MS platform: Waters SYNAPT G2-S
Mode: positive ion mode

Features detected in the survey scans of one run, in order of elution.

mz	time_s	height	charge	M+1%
426.135	10	1.3e3	-	-
443.140	10	1.1e3	-	-
453.126	13	1.3e3	-	-
415.200	13	1.2e3	-	-
310.158	13	1.1e3	-	-
514.115	13	1.0e3	-	-
165.983	13	7.7e2	-	-
396.179	13	6.9e2	-	-
471.136	13	5.4e2	-	-
454.166	15	1.0e3	-	-
485.187	15	7.7e2	-	-
187.126	15	6.8e2	-	-
145.930	15	5.5e2	-	-
143.997	15	5.3e2	-	-
291.862	15	3.9e2	-	-
242.890	17	1.4e3	-	-
151.938	17	5.8e2	-	-
290.859	17	4.4e2	-	-
293.854	19	2.7e3	-	-
137.987	19	2.5e3	-	-
131.930	19	2.4e3	-	-
169.977	19	1.7e3	-	-
70.958	19	1.7e3	-	-
111.984	19	1.7e3	-	-
149.982	19	1.4e3	-	-
133.928	19	1.3e3	-	-
149.940	19	1.3e3	-	-
248.930	19	9.5e2	-	-
295.852	19	9.1e2	-	-
214.895	19	8.6e2	-	-
189.962	19	7.4e2	-	-
114.971	19	6.8e2	-	-
220.905	19	4.8e2	-	-
121.027	19	4.5e2	-	-
304.884	19	4.0e2	-	-
153.982	19	3.2e2	-	-
171.993	21	2.1e3	-	-
348.886	21	1.5e3	-	-
176.972	21	1.1e3	-	-
370.835	21	9.2e2	-	-
103.943	21	7.8e2	-	-
156.974	21	7.1e2	-	-
179.106	21	6.9e2	-	-
247.942	21	6.6e2	-	-
212.880	21	5.1e2	-	-
133.065	21	4.9e2	-	-
463.050	21	4.9e2	-	-
163.940	21	4.8e2	-	-
105.935	21	4.2e2	-	-
206.916	21	4.1e2	-	-
205.908	21	3.7e2	-	-
110.960	21	3.6e2	-	-
453.783	23	2.2e3	-	-
246.935	23	1.8e3	-	-
106.979	23	1.7e3	-	-
317.048	23	1.1e3	-	-
280.867	23	1.1e3	-	-
167.917	23	9.4e2	-	-
129.995	23	9.2e2	-	-
237.908	23	7.9e2	-	-
253.906	23	6.1e2	-	-
274.048	23	4.6e2	-	-
131.951	23	3.9e2	-	-
190.933	26	2.6e3	-	-
172.977	26	1.8e3	-	-
213.922	26	1.5e3	-	-
144.966	26	1.4e3	-	-
231.898	26	1.3e3	-	-
186.956	26	1.3e3	-	-
302.042	26	1.2e3	-	-
289.904	26	1.0e3	-	-
392.814	26	9.9e2	-	-
273.892	26	8.8e2	-	-
55.934	26	7.7e2	-	-
117.935	26	6.7e2	-	-
301.890	26	6.5e2	-	-
228.231	26	6.4e2	-	-
183.913	26	6.1e2	-	-
153.998	26	6.0e2	-	-
309.936	26	5.1e2	-	-
208.884	26	4.3e2	-	-
190.872	26	4.0e2	-	-
236.938	28	2.5e3	-	-
107.950	28	2.0e3	-	-
262.857	28	1.9e3	-	-
191.940	28	1.7e3	-	-
128.971	28	1.7e3	-	-
195.912	28	1.6e3	-	-
71.929	28	1.2e3	-	-
234.862	28	9.9e2	-	-
185.927	28	8.1e2	-	-
203.904	28	6.1e2	-	-
158.040	28	4.9e2	-	-
236.877	28	4.9e2	-	-
252.872	30	8.1e2	-	-
209.951	30	6.9e2	-	-
111.968	32	2.8e3	-	-
259.892	32	1.7e3	-	-
218.867	32	1.4e3	-	-
219.897	32	1.3e3	-	-
